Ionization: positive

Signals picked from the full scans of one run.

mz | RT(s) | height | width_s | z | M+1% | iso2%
683.148 | 271 | 9.7e2 | 3 | 1 | 29 | -
653.138 | 271 | 2.3e2 | 3 | 1 | 31 | -
715.146 | 272 | 7.9e1 | 6 | - | - | -
279.173 | 273 | 6.2e1 | 2 | - | - | -
433.117 | 273 | 3.2e2 | 3 | - | - | -
434.127 | 274 | 7.4e1 | 5 | - | - | -
158.966 | 276 | 6.7e1 | 11 | - | - | -
339.076 | 279 | 4.1e2 | 4 | - | - | -
578.208 | 279 | 1.0e2 | 3 | - | - | -
595.168 | 279 | 8.3e1 | 15 | - | - | -
503.194 | 279 | 6.4e2 | 4 | 1 | 32 | 7
311.135 | 279 | 1.7e2 | 3 | - | - | -
341.145 | 279 | 1.6e2 | 3 | - | - | -
669.173 | 279 | 1.3e2 | 3 | - | - | -
520.198 | 279 | 1.2e2 | 3 | 1 | 39 | -
538.233 | 279 | 9.7e1 | 3 | - | - | -
358.145 | 279 | 8.2e1 | 3 | - | - | -
757.200 | 280 | 1.9e2 | 3 | 1 | 36 | -
593.155 | 280 | 8.1e1 | 4 | - | - | -
316.065 | 280 | 5.6e1 | 4 | - | - | -
147.048 | 281 | 1.1e2 | 2 | - | - | -
331.163 | 282 | 1.1e2 | 2 | - | - | -
463.129 | 283 | 2.5e2 | 3 | 1 | 29 | -
339.079 | 285 | 1.6e2 | 4 | - | - | -
321.065 | 286 | 1.3e2 | 3 | - | - | -
855.145 | 290 | 5.4e1 | 4 | - | - | -
801.227 | 291 | 4.8e3 | 3 | 1 | 37 | 11
741.206 | 291 | 4.5e3 | 4 | 1 | 35 | 9
493.139 | 292 | 4.8e2 | 3 | 1 | 22 | -
331.084 | 292 | 3.9e2 | 4 | 1 | 22 | -
772.218 | 292 | 3.1e3 | 4 | 1 | 26 | 6
825.138 | 292 | 9.7e1 | 5 | 1 | 42 | -
824.125 | 293 | 1.0e2 | 3 | - | - | -
655.194 | 294 | 3.4e2 | 3 | - | - | -
626.298 | 294 | 9.8e1 | 5 | - | - | -
347.080 | 294 | 8.7e1 | 4 | - | - | -
385.138 | 294 | 8.0e1 | 3 | - | - | -
509.134 | 294 | 5.0e1 | 4 | - | - | -
515.159 | 297 | 2.4e2 | 3 | - | - | -
182.193 | 299 | 7.4e1 | 3 | - | - | -
803.210 | 300 | 7.3e1 | 5 | - | - | -
671.200 | 301 | 5.5e1 | 6 | 1 | 46 | -
639.194 | 302 | 9.9e2 | 4 | 1 | 32 | -
209.159 | 302 | 5.6e1 | 2 | - | - | -
569.826 | 302 | 4.9e1 | 4 | - | - | -
596.286 | 303 | 1.1e2 | 3 | - | - | -
609.187 | 303 | 7.6e1 | 3 | - | - | -
577.159 | 305 | 5.3e2 | 4 | 1 | 31 | -
625.181 | 307 | 3.4e2 | 3 | 1 | 41 | -
741.203 | 307 | 4.9e2 | 3 | 1 | 42 | -
317.037 | 307 | 1.0e2 | 4 | - | - | -
595.176 | 308 | 7.2e1 | 7 | - | - | -
817.227 | 308 | 8.8e1 | 4 | - | - | -
818.218 | 308 | 5.2e1 | 3 | - | - | -
801.230 | 309 | 9.3e1 | 3 | - | - | -
771.220 | 310 | 3.9e2 | 4 | 1 | 39 | 15
799.174 | 310 | 1.7e2 | 4 | - | - | -
336.194 | 311 | 8.8e1 | 5 | - | - | -
539.262 | 311 | 6.6e1 | 7 | 1 | 34 | -
539.271 | 312 | 7.5e1 | 4 | - | - | -
817.219 | 314 | 6.0e1 | 3 | - | - | -
353.090 | 314 | 3.8e2 | 6 | 1 | 21 | -
859.196 | 315 | 4.5e2 | 3 | 1 | 43 | -
522.258 | 316 | 6.3e1 | 5 | - | - | -
492.137 | 317 | 8.4e1 | 5 | - | - | -
493.128 | 318 | 3.6e3 | 4 | 1 | 31 | -
985.266 | 318 | 6.6e2 | 3 | 1 | 51 | 15
829.188 | 318 | 1.4e2 | 6 | 1 | 51 | -
1038.170 | 318 | 7.8e1 | 4 | - | - | -
331.089 | 318 | 6.6e1 | 4 | - | - | -
588.082 | 318 | 6.2e1 | 4 | - | - | -
588.098 | 319 | 5.8e1 | 5 | - | - | -
463.130 | 319 | 2.6e2 | 4 | 1 | 26 | -
214.184 | 319 | 9.5e1 | 4 | - | - | -
507.117 | 319 | 7.8e1 | 4 | 1 | 36 | -
465.237 | 321 | 7.4e1 | 4 | - | - | -
817.228 | 324 | 1.1e2 | 7 | 1 | 42 | -
293.218 | 326 | 5.3e1 | 3 | - | - | -
465.238 | 326 | 8.2e1 | 4 | - | - | -
659.198 | 328 | 5.3e1 | 4 | - | - | -
847.225 | 328 | 9.1e1 | 4 | - | - | -
128.959 | 330 | 5.3e1 | 4 | - | - | -
493.140 | 331 | 3.2e2 | 4 | 1 | 25 | -
719.224 | 331 | 6.0e2 | 4 | 1 | 36 | 12
720.220 | 331 | 2.3e2 | 3 | 1 | 32 | -
754.255 | 331 | 8.4e1 | 5 | 1 | 51 | -
689.212 | 332 | 4.2e2 | 4 | 1 | 40 | 10
515.159 | 332 | 2.1e2 | 4 | - | - | -
745.200 | 332 | 4.9e1 | 4 | - | - | -
113.968 | 334 | 7.2e1 | 111 | - | - | -
802.225 | 340 | 8.9e1 | 4 | - | - | -
689.212 | 342 | 3.8e2 | 4 | 1 | 38 | -
771.217 | 345 | 6.0e1 | 3 | - | - | -
817.218 | 345 | 1.1e2 | 7 | 1 | 42 | -
411.044 | 346 | 1.2e2 | 3 | - | - | -
579.142 | 348 | 9.6e1 | 5 | - | - | -
557.170 | 350 | 2.1e2 | 4 | 1 | 31 | -
817.224 | 353 | 8.9e1 | 6 | - | - | -
354.199 | 353 | 5.8e1 | 3 | - | - | -
158.966 | 369 | 8.6e1 | 102 | - | - | -
